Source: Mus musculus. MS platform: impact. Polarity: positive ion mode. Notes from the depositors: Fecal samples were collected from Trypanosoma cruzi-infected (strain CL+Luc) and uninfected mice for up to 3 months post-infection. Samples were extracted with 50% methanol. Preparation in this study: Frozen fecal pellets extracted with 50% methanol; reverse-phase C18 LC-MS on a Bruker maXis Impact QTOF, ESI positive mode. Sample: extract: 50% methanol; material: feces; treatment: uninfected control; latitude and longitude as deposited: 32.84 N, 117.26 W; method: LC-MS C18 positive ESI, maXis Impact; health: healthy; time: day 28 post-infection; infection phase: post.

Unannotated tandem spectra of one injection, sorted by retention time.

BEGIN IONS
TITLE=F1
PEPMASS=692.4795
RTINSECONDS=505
87.049 34
103.044 51
108.091 59
115.079 24
117.095 100
157.127 48
161.086 19
166.133 21
175.138 68
233.178 40
389.258 15
433.243 18
491.289 20
549.330 25
607.365 21
663.450 38
663.951 27
665.407 34
END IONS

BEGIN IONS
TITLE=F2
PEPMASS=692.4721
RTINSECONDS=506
87.050 47
99.085 57
103.042 27
108.091 58
117.096 100
157.125 62
175.137 85
233.178 38
313.204 28
375.200 27
389.253 40
433.242 24
447.293 39
607.372 27
663.450 47
663.949 31
665.407 31
689.443 34
END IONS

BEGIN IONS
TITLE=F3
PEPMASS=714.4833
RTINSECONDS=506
99.086 30
115.080 25
117.095 100
133.092 16
157.126 17
175.135 61
186.128 26
233.178 31
306.279 28
331.213 24
361.187 18
389.251 22
447.294 20
535.312 24
593.346 19
651.394 16
685.467 19
709.438 17
END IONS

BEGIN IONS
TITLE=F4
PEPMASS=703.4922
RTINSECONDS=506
89.064 37
99.085 36
103.042 50
115.080 55
117.096 100
147.072 43
157.128 62
175.137 54
361.186 35
419.228 92
477.270 48
535.311 46
593.354 55
651.397 63
699.945 39
700.439 91
700.947 52
701.448 37
END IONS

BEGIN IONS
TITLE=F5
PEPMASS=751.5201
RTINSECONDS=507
87.049 36
99.086 39
108.093 26
115.080 30
117.095 88
131.074 55
133.090 32
157.126 45
175.137 70
177.120 28
233.176 39
331.211 27
447.294 30
505.341 29
667.424 27
725.470 46
748.474 28
749.512 100
END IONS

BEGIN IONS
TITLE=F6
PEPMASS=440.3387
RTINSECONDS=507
137.064 24
158.040 92
159.122 33
160.053 29
175.152 30
305.284 100
437.238 29
END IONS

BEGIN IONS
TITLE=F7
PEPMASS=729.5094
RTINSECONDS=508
87.050 19
99.085 24
108.091 39
115.080 32
117.096 89
118.100 15
131.074 24
137.113 34
157.125 27
166.130 18
175.136 37
186.128 22
233.178 30
306.281 100
389.263 15
447.296 27
505.340 21
507.312 15
END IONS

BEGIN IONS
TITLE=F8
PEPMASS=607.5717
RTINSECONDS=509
95.090 9
109.106 12
123.122 9
135.122 15
149.137 15
163.152 11
179.184 9
189.168 15
191.184 8
203.184 12
205.199 12
217.200 9
243.213 9
257.230 12
259.246 8
285.260 14
369.355 100
370.358 30
END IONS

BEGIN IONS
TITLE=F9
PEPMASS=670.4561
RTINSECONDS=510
87.049 38
99.085 35
117.061 34
117.096 100
157.126 57
175.136 64
233.177 29
331.178 38
389.217 40
389.253 32
419.263 27
447.253 72
477.302 27
505.313 30
641.439 97
641.940 64
642.443 44
668.492 34
END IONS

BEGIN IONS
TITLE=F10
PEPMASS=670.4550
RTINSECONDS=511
87.051 32
99.086 60
115.081 34
117.059 45
117.096 91
132.105 44
157.106 31
175.139 66
313.199 32
389.212 38
389.257 46
447.262 39
505.298 44
610.404 37
641.436 100
641.935 81
642.446 42
667.497 31
END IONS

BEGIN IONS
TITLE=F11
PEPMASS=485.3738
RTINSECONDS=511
482.367 100
483.380 63
END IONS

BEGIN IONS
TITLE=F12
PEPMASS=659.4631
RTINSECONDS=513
87.049 43
99.087 30
115.080 45
117.059 100
117.095 61
175.137 49
233.179 25
389.218 76
389.253 36
447.257 71
448.260 29
505.299 71
505.336 27
563.342 57
564.345 26
621.390 49
622.384 24
657.434 25
END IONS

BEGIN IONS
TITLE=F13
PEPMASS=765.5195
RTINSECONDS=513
81.038 17
87.050 25
99.086 39
103.043 47
108.090 45
115.081 38
117.096 100
157.127 49
175.136 90
233.180 41
389.256 18
447.293 23
463.258 20
521.298 22
579.339 20
637.379 25
695.418 19
763.552 40
END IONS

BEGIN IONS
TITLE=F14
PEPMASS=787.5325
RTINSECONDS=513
99.085 31
108.092 21
115.081 48
117.096 100
131.074 17
133.089 13
137.109 13
157.105 19
157.129 39
175.137 84
186.128 31
233.180 48
313.200 15
331.216 19
389.254 27
447.296 31
449.236 12
681.397 24
END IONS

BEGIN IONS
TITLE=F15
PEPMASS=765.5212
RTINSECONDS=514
87.050 27
99.085 27
103.044 38
108.091 52
115.082 35
117.096 100
137.113 32
157.108 28
157.127 50
175.138 74
186.129 29
233.178 37
347.173 21
389.258 38
405.214 23
447.293 21
695.420 26
763.549 31
END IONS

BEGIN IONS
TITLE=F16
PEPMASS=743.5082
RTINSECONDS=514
87.050 50
99.085 53
108.090 54
115.079 31
117.096 100
137.114 25
157.106 24
157.127 55
175.137 72
186.129 41
233.178 38
313.201 23
389.256 32
447.297 29
505.334 25
563.378 22
593.350 26
651.396 33
END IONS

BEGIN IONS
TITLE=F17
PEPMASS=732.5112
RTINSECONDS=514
103.045 38
117.096 100
137.111 42
157.126 36
175.138 65
233.179 41
306.281 29
361.187 39
419.224 42
477.271 56
505.337 30
535.311 45
593.350 37
651.395 41
709.438 57
729.490 50
729.982 33
730.486 33
END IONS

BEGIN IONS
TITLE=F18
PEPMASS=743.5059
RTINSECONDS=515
87.050 52
99.086 50
108.091 40
115.080 33
117.096 95
137.112 27
157.125 50
175.137 100
186.128 27
233.178 46
361.187 25
389.253 34
447.295 32
505.337 28
535.309 23
593.349 36
651.400 27
709.435 34
END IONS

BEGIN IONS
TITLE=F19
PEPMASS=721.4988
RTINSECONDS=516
87.049 50
99.086 37
103.045 22
108.091 78
115.081 29
117.096 100
137.112 21
157.127 75
175.137 86
233.178 38
375.201 21
447.296 30
491.290 18
549.332 30
665.412 23
718.461 26
719.463 18
719.518 30
END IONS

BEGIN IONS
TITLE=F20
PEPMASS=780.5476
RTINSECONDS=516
87.050 36
99.085 19
108.092 56
117.096 100
133.091 30
157.126 38
175.138 64
177.118 25
186.129 25
233.177 47
331.215 21
389.253 29
447.293 24
505.332 19
551.338 24
609.383 33
693.986 21
725.470 20
END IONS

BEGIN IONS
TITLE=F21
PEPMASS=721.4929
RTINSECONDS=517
87.049 25
99.084 17
103.045 18
108.091 38
115.080 33
117.096 100
137.112 17
157.125 19
175.137 48
186.126 18
233.180 28
375.201 17
389.250 20
447.296 21
665.411 26
692.475 19
719.490 19
719.520 19
END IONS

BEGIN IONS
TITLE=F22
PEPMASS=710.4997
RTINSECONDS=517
103.044 78
115.079 44
117.096 80
157.107 41
157.128 47
161.086 58
175.138 62
375.203 69
433.242 100
491.284 99
549.325 75
607.367 85
608.372 35
665.413 100
707.477 56
707.974 45
708.120 38
708.456 72
END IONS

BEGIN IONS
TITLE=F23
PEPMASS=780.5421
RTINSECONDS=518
87.049 29
99.086 47
108.091 40
115.081 30
117.096 100
133.091 20
157.125 23
175.137 69
186.129 23
233.178 46
331.215 24
389.254 23
505.337 23
551.337 19
609.393 21
667.427 32
693.994 27
725.472 35
END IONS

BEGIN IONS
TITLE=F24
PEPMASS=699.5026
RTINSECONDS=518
87.051 61
99.085 47
101.102 22
103.045 22
108.092 51
115.080 36
117.096 100
133.090 23
137.111 54
157.127 53
175.137 82
177.116 22
233.177 46
291.223 26
306.284 24
447.295 21
697.434 24
697.764 22
END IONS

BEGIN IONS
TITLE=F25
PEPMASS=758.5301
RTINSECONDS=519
87.050 24
99.085 32
108.091 42
115.082 21
117.097 100
157.127 37
175.136 75
186.130 25
233.180 30
291.217 22
333.189 25
389.253 27
391.233 29
447.293 37
563.380 24
565.347 24
681.443 26
739.477 27
END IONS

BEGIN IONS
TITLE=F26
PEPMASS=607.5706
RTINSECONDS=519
109.106 12
117.096 14
135.121 14
149.137 12
179.184 10
189.168 13
203.184 14
217.199 13
243.214 11
257.229 15
285.260 13
367.336 13
369.354 100
370.360 37
385.347 32
387.365 10
403.360 19
606.064 98
END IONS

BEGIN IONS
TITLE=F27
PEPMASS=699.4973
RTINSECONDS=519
87.048 38
108.092 50
115.079 56
117.060 33
117.096 100
133.091 53
137.111 40
157.125 56
175.139 74
177.117 41
233.178 35
389.255 42
447.262 35
447.292 48
505.337 34
639.423 57
670.458 40
697.421 37
END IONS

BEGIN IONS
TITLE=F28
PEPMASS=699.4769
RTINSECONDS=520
87.050 34
99.086 39
115.080 49
117.096 100
157.126 47
175.138 57
186.127 38
313.204 33
331.209 32
389.218 37
389.256 43
447.288 50
505.306 48
621.391 32
640.094 38
670.453 68
670.961 52
697.425 34
END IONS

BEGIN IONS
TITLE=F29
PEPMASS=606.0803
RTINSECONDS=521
89.066 47
99.089 36
117.096 94
133.091 95
157.108 42
175.137 60
331.211 58
367.322 43
389.258 67
447.297 74
481.262 45
505.332 51
539.301 46
553.324 36
597.340 43
603.400 57
604.053 40
604.398 100
END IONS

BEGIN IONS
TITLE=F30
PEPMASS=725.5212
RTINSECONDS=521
87.050 11
99.085 16
108.091 10
115.080 24
117.096 40
157.127 11
175.137 29
233.176 12
405.248 12
463.286 11
521.331 13
637.414 14
695.459 10
696.464 11
721.974 100
722.476 77
722.977 26
723.487 12
END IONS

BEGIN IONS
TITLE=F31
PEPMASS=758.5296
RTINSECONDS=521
89.066 33
99.086 60
103.043 31
108.092 39
115.079 46
117.096 100
132.105 38
157.110 34
157.124 48
175.138 98
184.076 32
186.130 51
233.180 58
331.209 29
447.295 41
623.402 40
679.454 31
756.823 41
END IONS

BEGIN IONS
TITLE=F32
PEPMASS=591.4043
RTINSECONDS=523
89.064 29
99.084 39
117.096 100
133.090 46
175.138 46
177.116 29
233.181 46
331.214 37
367.324 28
389.256 50
437.235 40
447.292 61
505.341 48
553.322 38
563.383 61
567.336 30
589.396 38
589.701 31
END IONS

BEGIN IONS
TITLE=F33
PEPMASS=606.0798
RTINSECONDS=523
87.050 47
117.097 69
118.095 36
133.092 46
145.090 82
175.136 89
313.203 33
367.324 84
389.252 57
433.282 36
437.239 35
447.300 57
481.259 34
505.339 35
563.372 45
603.379 41
603.430 50
604.399 100
END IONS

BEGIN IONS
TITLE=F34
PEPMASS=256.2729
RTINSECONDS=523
69.075 37
70.070 32
83.093 39
84.086 100
98.102 21
238.257 63
239.264 11
END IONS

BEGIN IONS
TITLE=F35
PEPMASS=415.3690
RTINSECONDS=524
123.086 4
151.080 100
152.083 11
177.096 7
191.110 22
205.127 5
END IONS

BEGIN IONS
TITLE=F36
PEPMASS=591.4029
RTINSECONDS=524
99.087 65
108.090 41
117.096 74
133.092 48
157.129 36
175.137 100
301.156 41
313.203 45
331.213 65
389.254 67
393.208 33
440.774 35
447.296 46
469.294 48
505.331 65
527.336 39
589.372 40
589.432 57
END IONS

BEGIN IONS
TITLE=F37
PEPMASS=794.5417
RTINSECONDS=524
99.085 20
103.044 19
108.091 36
115.081 31
117.096 100
157.108 19
157.127 35
175.137 69
186.128 24
233.178 28
389.253 26
405.212 25
447.298 21
753.472 22
791.511 39
791.842 40
792.180 36
792.527 20
END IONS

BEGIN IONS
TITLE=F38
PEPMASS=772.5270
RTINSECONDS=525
87.049 39
99.085 31
103.045 46
108.091 61
115.081 39
117.096 86
137.112 26
157.128 47
175.137 100
186.128 25
233.178 63
313.200 26
389.253 38
447.291 30
505.336 25
535.311 36
593.352 29
767.485 26
END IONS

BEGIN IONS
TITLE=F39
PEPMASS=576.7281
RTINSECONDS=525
87.050 41
115.076 24
117.097 69
157.122 33
175.136 72
177.115 32
313.202 40
331.207 57
349.184 33
371.245 30
389.250 100
447.294 49
451.253 24
476.294 29
505.335 59
573.430 47
574.435 28
574.702 34
END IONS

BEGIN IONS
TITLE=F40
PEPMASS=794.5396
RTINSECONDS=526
99.086 33
108.090 41
115.080 33
117.096 100
157.112 20
157.128 26
175.137 99
186.129 28
233.179 37
291.219 26
389.250 31
447.296 41
563.379 20
637.380 20
695.421 24
791.513 28
791.847 23
792.195 25
END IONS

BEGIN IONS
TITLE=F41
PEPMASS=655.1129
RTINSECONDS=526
87.050 51
89.065 48
115.080 38
117.095 100
133.091 65
157.124 37
175.137 85
177.115 35
233.179 35
389.255 47
447.298 54
505.332 68
563.376 82
595.738 76
596.066 45
652.076 49
653.055 45
653.393 82
END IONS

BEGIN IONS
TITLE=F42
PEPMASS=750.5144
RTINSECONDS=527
87.049 14
99.086 9
103.043 12
108.091 21
115.080 9
117.096 38
157.106 11
157.128 14
175.137 22
233.178 11
389.252 11
447.295 10
491.287 12
747.485 82
747.820 100
748.153 66
748.491 43
748.821 18
END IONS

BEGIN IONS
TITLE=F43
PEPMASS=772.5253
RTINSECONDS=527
87.050 37
99.085 55
108.091 39
115.081 37
117.095 100
157.106 60
157.127 70
175.137 89
233.179 74
371.241 32
389.253 41
419.225 27
447.288 54
477.277 35
535.320 40
593.355 39
651.391 36
709.438 28
END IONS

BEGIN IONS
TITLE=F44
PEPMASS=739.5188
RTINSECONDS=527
99.086 37
103.044 39
117.096 100
175.137 64
233.178 38
375.203 40
389.253 43
433.241 50
467.311 46
491.285 55
496.332 37
549.329 44
607.370 39
665.409 58
723.452 49
736.498 75
736.999 63
737.502 55
END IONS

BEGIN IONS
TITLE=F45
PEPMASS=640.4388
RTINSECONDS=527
87.049 37
89.065 63
115.080 36
117.096 59
133.091 49
157.126 26
175.137 100
331.212 39
389.247 50
447.297 51
505.337 49
535.358 28
583.335 26
585.399 35
621.409 30
637.402 40
637.729 62
638.073 43
END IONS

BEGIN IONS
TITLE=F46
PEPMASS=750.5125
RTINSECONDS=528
87.050 10
99.084 13
108.092 8
115.080 9
117.096 26
157.127 12
175.137 23
186.127 10
233.180 18
375.202 9
389.254 13
447.299 10
505.336 10
747.486 92
747.820 100
748.158 75
748.490 36
748.822 15
END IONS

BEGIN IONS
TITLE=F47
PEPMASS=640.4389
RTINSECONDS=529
99.085 40
108.091 35
115.080 41
117.096 100
133.090 53
144.082 38
175.137 53
233.180 34
313.202 35
331.215 25
389.253 50
447.294 50
505.337 27
525.285 29
583.334 31
637.396 30
637.731 31
638.394 45
END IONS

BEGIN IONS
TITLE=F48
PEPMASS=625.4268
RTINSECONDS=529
117.096 4
393.974 3
477.991 5
540.009 14
558.018 5
622.030 100
623.034 24
END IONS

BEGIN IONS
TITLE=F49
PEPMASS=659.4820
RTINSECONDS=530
99.086 19
115.079 21
117.096 96
157.108 22
157.128 30
175.137 67
233.179 40
313.203 36
331.214 35
371.241 27
389.254 100
447.296 99
448.296 23
505.339 80
506.338 24
563.377 46
564.384 21
621.421 55
END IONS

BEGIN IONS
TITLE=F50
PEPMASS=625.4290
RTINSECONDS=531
117.096 4
477.992 7
540.008 12
541.008 3
558.019 4
622.030 100
623.035 26
END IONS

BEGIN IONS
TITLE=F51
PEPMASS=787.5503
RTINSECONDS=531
99.085 31
108.090 26
115.080 64
117.096 100
133.091 26
157.106 20
157.127 43
175.137 71
177.119 26
186.129 33
233.178 49
371.241 20
389.250 27
447.292 31
453.296 20
623.401 25
681.432 24
739.485 28
END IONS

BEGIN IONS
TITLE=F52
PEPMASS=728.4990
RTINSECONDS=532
87.049 35
99.086 37
108.090 70
115.080 44
117.096 100
157.126 35
175.137 86
233.178 32
389.216 31
389.248 32
447.296 57
505.333 49
563.375 41
621.391 28
679.430 32
699.477 40
699.985 30
703.463 35
END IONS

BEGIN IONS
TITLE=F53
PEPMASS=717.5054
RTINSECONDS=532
99.085 36
115.080 27
117.059 91
117.096 100
157.126 50
175.138 54
233.177 43
389.218 54
389.254 42
447.258 86
448.265 23
505.299 80
563.347 60
621.384 72
679.424 64
680.435 26
714.481 38
714.979 31
END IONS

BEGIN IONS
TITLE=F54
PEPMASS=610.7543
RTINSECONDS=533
99.086 35
115.079 35
117.096 100
133.089 55
157.127 29
175.138 53
177.116 43
313.201 43
371.240 36
389.255 45
393.211 36
437.237 29
447.295 60
469.288 36
505.335 46
553.321 30
563.373 44
567.335 28
END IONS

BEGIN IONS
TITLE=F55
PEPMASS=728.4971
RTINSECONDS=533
87.049 33
99.085 33
108.090 46
115.080 41
117.095 100
157.127 54
175.138 67
186.127 36
233.180 44
389.225 23
389.255 38
447.294 72
505.333 48
563.380 29
621.396 27
679.456 24
699.482 29
699.980 23
END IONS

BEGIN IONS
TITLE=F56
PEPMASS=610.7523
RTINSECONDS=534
115.080 33
117.095 100
157.125 35
175.137 56
177.117 28
233.179 50
313.203 28
331.209 35
389.254 66
393.214 41
437.236 35
440.270 33
447.294 69
451.252 32
469.289 32
505.335 49
527.331 30
563.377 47
END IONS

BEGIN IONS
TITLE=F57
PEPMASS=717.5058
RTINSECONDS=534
99.087 35
108.091 55
115.079 43
117.060 52
117.096 100
157.126 46
175.137 81
233.180 42
389.218 56
389.249 36
447.255 75
505.299 64
563.344 61
621.386 39
659.106 30
679.428 63
714.479 32
714.981 27
END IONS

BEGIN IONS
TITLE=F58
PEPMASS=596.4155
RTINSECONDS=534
87.049 56
89.066 49
99.083 40
115.080 60
117.096 100
133.090 66
157.126 42
175.136 51
177.117 40
313.204 53
349.186 52
389.255 76
393.210 59
447.289 94
451.256 54
505.327 81
567.339 59
581.351 55
END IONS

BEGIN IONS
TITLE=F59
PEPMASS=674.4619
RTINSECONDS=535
87.049 9
89.066 11
99.086 8
115.079 13
117.095 9
133.091 15
157.125 7
175.137 7
177.116 9
614.750 8
615.423 7
641.440 8
670.457 8
670.960 100
671.461 70
671.753 8
671.960 17
672.461 9
END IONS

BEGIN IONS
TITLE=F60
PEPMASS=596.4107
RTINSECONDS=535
115.081 54
117.096 66
133.090 61
157.128 36
175.138 67
233.179 38
313.203 32
349.187 40
389.249 76
393.212 47
447.295 100
476.297 47
505.334 58
509.293 36
534.339 38
563.360 32
567.337 48
581.352 34
END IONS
